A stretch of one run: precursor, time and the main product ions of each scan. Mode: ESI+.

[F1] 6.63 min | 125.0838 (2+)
83.0558 0.090
83.0603 0.220
84.0637 0.226
84.0807 0.036
125.0841 1.000

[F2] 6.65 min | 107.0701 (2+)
56.0498 0.017
60.7541 0.014
62.5983 0.014
63.0442 0.035
63.6759 0.014
66.0339 1.000
79.0541 0.070
89.0596 0.496
91.0543 0.092
91.6224 0.017
105.0695 0.022
107.0701 0.019
109.0650 0.022
118.0427 0.016

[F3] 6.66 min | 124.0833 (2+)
82.0524 0.009
83.0560 0.021
83.0603 0.047
124.0869 1.000

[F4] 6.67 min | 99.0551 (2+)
55.0374 0.029
56.0498 0.045
57.0450 0.206
57.0576 0.045
58.0290 0.252
58.0528 0.068
58.0654 0.037
71.0604 0.035
72.0444 0.278
81.0699 0.036
82.0480 0.134
82.0649 0.026
84.0555 0.026
99.0552 1.000

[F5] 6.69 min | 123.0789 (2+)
80.0494 0.045
82.0525 1.000
96.0443 0.012
123.0790 0.052

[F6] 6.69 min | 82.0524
51.8955 0.104
54.0340 0.149
55.0375 0.647
71.8868 0.114
82.0525 1.000

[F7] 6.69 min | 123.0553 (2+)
80.0494 0.084
82.0525 0.853
96.0444 0.023
123.0552 1.000

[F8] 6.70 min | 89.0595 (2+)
57.7965 0.046
58.4109 0.046
59.4270 0.051
65.2965 0.056
66.5223 0.045
69.0862 0.050
71.0683 0.047
71.4123 0.050
72.0443 0.239
74.6979 0.047
75.4639 0.048
89.0597 1.000
91.6211 0.099
91.6236 0.104

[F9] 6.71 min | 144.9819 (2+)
57.0701 0.046
62.9292 0.151
80.9394 0.015
89.0596 0.055
103.9554 0.042
121.9660 1.000
131.9618 0.011
144.9821 0.023

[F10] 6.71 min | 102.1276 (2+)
57.0701 0.041
58.0653 0.046
58.0734 0.006
59.0606 0.011
60.0446 0.008
60.0558 0.008
60.0639 0.010
72.0807 0.022
74.0236 0.016
74.0600 0.018
74.0964 0.118
84.0444 0.007
102.1277 1.000

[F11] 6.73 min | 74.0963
74.0600 0.023
74.0964 1.000

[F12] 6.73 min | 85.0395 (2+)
85.0396 1.000
85.0759 0.006

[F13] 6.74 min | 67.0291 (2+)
67.0292 1.000
67.0543 0.016

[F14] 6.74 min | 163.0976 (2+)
54.0342 1.000
55.0546 0.117
57.0702 0.319
81.0447 0.684
82.0526 0.027
89.0597 0.238
101.0961 0.059
107.0703 0.046
122.0475 0.017
122.0713 0.562
123.0792 0.046
136.0870 0.054
140.0819 0.044
163.0978 0.278

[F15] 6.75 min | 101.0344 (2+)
53.0026 0.018
55.0545 0.088
56.0497 0.025
57.0702 0.293
58.0290 0.033
59.0606 1.000
60.0446 0.079
73.0716 0.010
84.0682 0.020
101.0346 0.095

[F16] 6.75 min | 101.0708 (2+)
53.0025 0.020
55.0545 0.118
56.0498 0.033
57.0702 0.339
58.0290 0.047
59.0606 1.000
60.0446 0.134
73.0716 0.015
83.0491 0.015
83.0603 0.010
84.0682 0.035
101.0709 0.136

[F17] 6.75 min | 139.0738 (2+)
57.0212 0.190
58.0290 0.110
68.9972 0.259
96.0807 0.097
97.0650 0.091
97.0760 0.198
98.0474 1.000
98.0712 0.073
98.0964 0.180
111.0076 0.203
111.0916 0.156
121.1012 0.071
122.0964 0.069
139.0746 0.214

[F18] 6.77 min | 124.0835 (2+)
82.0525 0.015
83.0240 0.008
83.0559 0.028
83.0603 0.046
124.0869 1.000

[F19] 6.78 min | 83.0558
55.0545 0.200
56.0134 0.031
56.0498 1.000

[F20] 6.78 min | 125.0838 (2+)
83.0558 0.080
83.0603 0.237
84.0555 0.054
84.0637 0.158
125.0841 1.000

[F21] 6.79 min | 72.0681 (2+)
53.9539 0.011
54.0342 0.150
55.0182 0.022
55.0420 0.595
56.0498 0.015
57.0450 0.016
59.6101 0.011
63.8486 0.014
65.2632 0.012
67.1718 0.011
72.0682 1.000
82.9973 0.011

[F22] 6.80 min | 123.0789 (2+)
80.0494 0.042
82.0525 1.000
123.0789 0.047

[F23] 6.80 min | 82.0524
54.0342 0.172
55.0375 0.810
64.9616 0.103
75.9416 0.109
82.0525 1.000

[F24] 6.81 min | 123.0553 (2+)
80.0494 0.091
82.0525 0.822
96.0445 0.026
123.0553 1.000

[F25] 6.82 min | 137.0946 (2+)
54.0341 0.310
55.0420 0.986
67.0543 0.025
68.0370 0.033
68.0496 0.031
69.0448 0.035
81.0698 0.088
95.0603 0.150
95.0855 0.088
96.0556 0.144
109.0634 0.077
110.0712 0.061
120.0556 0.033
137.0948 1.000

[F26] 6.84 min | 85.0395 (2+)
85.0396 1.000
85.0760 0.019

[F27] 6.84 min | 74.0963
56.0498 0.005
74.0964 1.000

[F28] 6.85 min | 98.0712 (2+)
54.0342 0.196
56.0372 0.041
56.0498 0.019
57.0212 0.032
57.0450 0.255
70.0651 0.020
71.0604 0.031
81.0447 0.726
98.0712 1.000

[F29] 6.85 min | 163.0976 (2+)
54.0342 1.000
55.0545 0.076
57.0701 0.224
81.0447 0.703
82.0525 0.060
83.0855 0.018
89.0597 0.198
101.0961 0.040
107.0703 0.036
122.0713 0.589
123.0791 0.040
136.0870 0.043
140.0819 0.065
163.0978 0.257

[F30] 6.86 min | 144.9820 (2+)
57.0702 0.047
62.9292 0.157
80.9394 0.017
89.0596 0.050
103.9554 0.039
121.9661 1.000
144.9821 0.022

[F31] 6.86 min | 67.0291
67.0292 1.000
67.0543 0.014

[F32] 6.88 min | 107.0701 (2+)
56.0497 0.034
62.5505 0.013
63.0443 0.017
66.0339 1.000
79.0542 0.089
80.0495 0.024
86.3865 0.012
86.6991 0.013
89.0596 0.337
91.0542 0.062
93.5915 0.014
105.0698 0.031
118.7499 0.013
119.0605 0.018

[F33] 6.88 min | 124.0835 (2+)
73.8443 0.005
82.0526 0.012
83.0238 0.007
83.0559 0.021
83.0603 0.050
124.0869 1.000

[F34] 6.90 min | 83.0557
55.0545 0.208
56.0134 0.020
56.0498 1.000

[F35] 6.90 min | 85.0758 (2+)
85.0396 1.000
85.0760 0.007

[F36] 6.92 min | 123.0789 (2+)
80.0494 0.068
82.0525 1.000
96.0442 0.018
123.0790 0.049

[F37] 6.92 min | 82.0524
51.9088 0.136
54.0342 0.309
55.0375 1.000
67.0293 0.160
82.0527 0.591

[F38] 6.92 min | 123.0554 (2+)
80.0494 0.046
82.0525 1.000
96.0444 0.011
123.0552 0.489

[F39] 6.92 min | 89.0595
52.5501 0.030
58.7716 0.027
59.2040 0.031
59.8387 0.031
60.5415 0.034
61.5517 0.029
68.5935 0.029
72.0443 0.204
73.2477 0.032
78.6581 0.030
79.1244 0.034
79.5543 0.031
80.7543 0.034
89.0596 1.000

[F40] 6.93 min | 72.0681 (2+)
54.0341 0.144
55.0181 0.032
55.0420 0.401
55.0545 0.232
55.7563 0.015
56.0498 0.029
56.3155 0.016
57.0575 0.104
61.7531 0.015
67.3937 0.015
70.1673 0.020
72.0682 1.000
80.7151 0.016
83.1493 0.015

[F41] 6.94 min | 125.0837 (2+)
69.0699 0.046
83.0350 0.032
83.0558 0.050
83.0603 0.204
84.0637 0.203
84.0807 0.038
125.0836 1.000

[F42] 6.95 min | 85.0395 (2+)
85.0396 1.000
85.0759 0.007

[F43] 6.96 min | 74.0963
74.0600 0.016
74.0964 1.000

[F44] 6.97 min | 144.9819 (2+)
57.0702 0.026
62.9292 0.156
80.9394 0.015
89.0596 0.037
103.9555 0.038
121.9661 1.000
131.9616 0.011
144.9822 0.021

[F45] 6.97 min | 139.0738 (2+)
57.0212 0.198
58.0290 0.105
68.9972 0.343
70.0651 0.114
81.0698 0.093
93.0698 0.101
96.0807 0.210
97.0760 0.362
98.0474 1.000
98.0964 0.340
111.0077 0.251
111.0916 0.363
122.0963 0.143
139.0749 0.287

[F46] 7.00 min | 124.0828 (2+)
82.0525 0.274
83.0239 0.194
83.0559 0.553
83.0603 1.000

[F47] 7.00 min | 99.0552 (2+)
55.0375 0.030
56.0497 0.033
57.0450 0.184
57.0576 0.062
58.0290 0.228
58.0528 0.062
58.0653 0.034
71.0491 0.017
71.0604 0.047
72.0444 0.229
81.0699 0.064
82.0480 0.138
82.0651 0.031
99.0553 1.000

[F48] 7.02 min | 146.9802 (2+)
64.9274 0.167
82.9376 0.017
105.0447 0.036
105.9537 0.031
106.0525 0.013
123.9644 1.000
146.9803 0.017

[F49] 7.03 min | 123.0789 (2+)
80.0494 0.113
82.0525 1.000
96.0443 0.029
123.0790 0.049

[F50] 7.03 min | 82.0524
53.0502 0.079
54.0341 0.122
55.0374 0.549
71.8804 0.080
82.0525 1.000

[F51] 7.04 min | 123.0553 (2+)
80.0494 0.090
82.0525 0.816
96.0444 0.022
106.0288 0.011
123.0552 1.000

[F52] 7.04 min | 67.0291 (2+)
67.0292 1.000
67.0543 0.010

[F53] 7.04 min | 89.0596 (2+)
51.3171 0.029
54.5423 0.029
56.3478 0.032
56.5988 0.028
71.0685 0.052
72.0444 0.203
73.7858 0.037
89.0596 1.000
91.6221 0.132
93.1983 0.033
93.4309 0.034
103.7982 0.030
106.7099 0.033

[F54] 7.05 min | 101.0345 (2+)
53.0025 0.013
55.0545 0.116
56.0498 0.026
57.0701 0.311
58.0290 0.052
59.0606 1.000
60.0446 0.114
73.0715 0.012
84.0682 0.027
101.0345 0.136

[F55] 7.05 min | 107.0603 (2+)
56.0497 0.016
63.0442 0.011
66.0339 1.000
79.0541 0.044
89.0596 0.152
91.0542 0.018
107.0603 0.150

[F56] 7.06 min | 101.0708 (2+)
53.0025 0.013
55.0545 0.106
56.0498 0.031
57.0701 0.376
58.0290 0.054
59.0606 1.000
60.0446 0.134
73.0715 0.014
84.0681 0.030
101.0709 0.150

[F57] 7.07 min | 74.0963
56.0498 0.005
74.0964 1.000

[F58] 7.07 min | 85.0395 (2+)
85.0396 1.000
85.0759 0.012

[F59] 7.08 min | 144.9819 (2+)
57.0701 0.033
62.9292 0.149
80.9394 0.014
89.0596 0.046
103.9554 0.042
121.9661 1.000
131.9617 0.010
144.9820 0.021

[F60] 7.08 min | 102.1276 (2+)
57.0701 0.039
58.0654 0.049
59.0606 0.012
60.0446 0.006
60.0558 0.012
60.0640 0.007
72.0807 0.020
74.0236 0.007
74.0600 0.011
74.0964 0.113
102.1277 1.000

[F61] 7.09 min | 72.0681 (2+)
53.0389 0.009
54.0341 0.114
55.0420 0.475
55.0545 0.185
56.0497 0.022
57.0449 0.011
57.0576 0.027
63.6236 0.009
66.2480 0.011
72.0682 1.000
77.2189 0.010
77.5399 0.011
80.1164 0.010
88.1194 0.010

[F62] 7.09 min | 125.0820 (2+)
83.0603 0.270
84.0637 0.200
84.0808 0.054
125.0839 1.000

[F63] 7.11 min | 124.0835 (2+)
73.8439 0.007
82.0524 0.010
83.0560 0.019
83.0603 0.054
124.0869 1.000

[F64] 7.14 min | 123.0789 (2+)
80.0494 0.104
82.0525 1.000
96.0443 0.030
123.0790 0.058

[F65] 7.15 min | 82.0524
55.0375 0.817
67.0945 0.181
70.9929 0.201
82.0525 1.000

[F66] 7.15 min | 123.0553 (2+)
80.0494 0.071
82.0525 1.000
96.0443 0.015
123.0552 0.757

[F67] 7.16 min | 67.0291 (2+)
67.0292 1.000
67.0543 0.017

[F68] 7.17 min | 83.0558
55.0545 0.198
56.0134 0.022
56.0498 1.000

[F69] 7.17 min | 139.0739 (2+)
57.0212 0.178
68.9972 0.307
69.0699 0.105
70.0652 0.107
93.0698 0.106
96.0807 0.213
97.0760 0.282
98.0474 1.000
98.0964 0.328
111.0076 0.198
111.0916 0.344
121.1011 0.108
122.0965 0.158
139.0748 0.284

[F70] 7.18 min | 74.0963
74.0601 0.023
74.0964 1.000

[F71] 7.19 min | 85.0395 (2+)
85.0396 1.000
85.0760 0.014

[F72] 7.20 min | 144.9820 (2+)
57.0702 0.053
62.9292 0.148
80.9394 0.015
89.0597 0.059
103.9555 0.046
121.9661 1.000
131.9617 0.014
144.9822 0.021

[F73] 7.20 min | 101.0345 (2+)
53.0025 0.022
55.0545 0.108
56.0498 0.033
57.0702 0.358
58.0290 0.054
59.0606 1.000
60.0446 0.118
73.0715 0.012
83.0490 0.010
84.0682 0.035
101.0345 0.132

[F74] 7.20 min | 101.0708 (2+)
53.0026 0.022
55.0545 0.124
56.0498 0.040
57.0702 0.392
58.0290 0.058
59.0606 1.000
60.0446 0.116
73.0716 0.016
84.0682 0.038
101.0709 0.144

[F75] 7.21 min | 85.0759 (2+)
85.0396 1.000
85.0760 0.007

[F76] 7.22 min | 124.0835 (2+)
82.0525 0.015
83.0560 0.021
83.0603 0.046
124.0869 1.000

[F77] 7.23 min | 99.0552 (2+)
55.0375 0.037
56.0498 0.045
57.0450 0.181
57.0576 0.050
58.0290 0.224
58.0483 0.029
58.0528 0.088
58.0653 0.031
71.0604 0.057
72.0444 0.275
81.0699 0.042
82.0481 0.144
82.0651 0.027
99.0553 1.000

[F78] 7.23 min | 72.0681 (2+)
54.0342 0.136
55.0181 0.017
55.0420 0.495
55.0545 0.181
55.9837 0.009
56.0134 0.010
56.0498 0.021
57.0450 0.014
57.0575 0.043
63.5683 0.010
67.3271 0.009
70.0930 0.011
72.0682 1.000
82.3630 0.010

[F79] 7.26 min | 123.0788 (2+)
80.0494 0.082
82.0525 1.000
96.0443 0.022
123.0790 0.052

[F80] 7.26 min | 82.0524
54.0340 0.268
55.0374 0.780
67.0291 0.205
82.0525 1.000

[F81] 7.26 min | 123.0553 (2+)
80.0494 0.089
82.0525 1.000
96.0444 0.015
123.0552 0.844

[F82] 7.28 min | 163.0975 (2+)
54.0342 1.000
55.0545 0.197
57.0701 0.551
74.9479 0.022
81.0447 0.660
82.0524 0.029
83.0855 0.045
89.0597 0.458
91.6227 0.026
101.0959 0.078
107.0702 0.123
115.9113 0.023
122.0713 0.546
163.0978 0.351

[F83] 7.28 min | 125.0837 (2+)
83.0558 0.061
83.0603 0.205
84.0638 0.247
84.0807 0.087
125.0840 1.000

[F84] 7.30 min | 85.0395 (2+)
85.0396 1.000
85.0760 0.008

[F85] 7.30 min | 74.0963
74.0601 0.014
74.0964 1.000

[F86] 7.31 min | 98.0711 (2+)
54.0342 0.184
56.0372 0.055
56.0498 0.027
57.0212 0.016
57.0450 0.252
70.0652 0.037
71.0605 0.029
81.0447 0.715
81.0698 0.015
98.0713 1.000

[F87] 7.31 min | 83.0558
55.0546 0.181
56.0134 0.027
56.0498 1.000

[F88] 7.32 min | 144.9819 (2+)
57.0702 0.046
62.9292 0.144
80.9395 0.019
89.0597 0.060
103.9555 0.037
121.9661 1.000
144.9821 0.023

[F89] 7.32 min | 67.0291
67.0292 1.000
67.0543 0.019

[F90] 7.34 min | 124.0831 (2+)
73.8450 0.006
82.0525 0.016
83.0240 0.005
83.0560 0.019
83.0603 0.048
124.0869 1.000

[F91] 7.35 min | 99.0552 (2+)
56.0498 0.037
57.0450 0.247
57.0576 0.046
58.0290 0.269
58.0528 0.069
58.0654 0.031
71.0492 0.029
71.0604 0.030
72.0444 0.284
81.0447 0.024
81.0699 0.047
82.0481 0.128
82.0651 0.023
99.0553 1.000

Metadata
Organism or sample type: Mus musculus
Mass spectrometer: Thermo Exactive Plus Orbitrap
Method: HILIC, positive mode
Time: 9 h
Genotype: wild type
Material: bone marrow-derived macrophages
Treatment: cystine starvation plus LPS
Run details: chromatography: HILIC; XBridge BEH Amide (150 x 2.1mm, 2.5um)
Study: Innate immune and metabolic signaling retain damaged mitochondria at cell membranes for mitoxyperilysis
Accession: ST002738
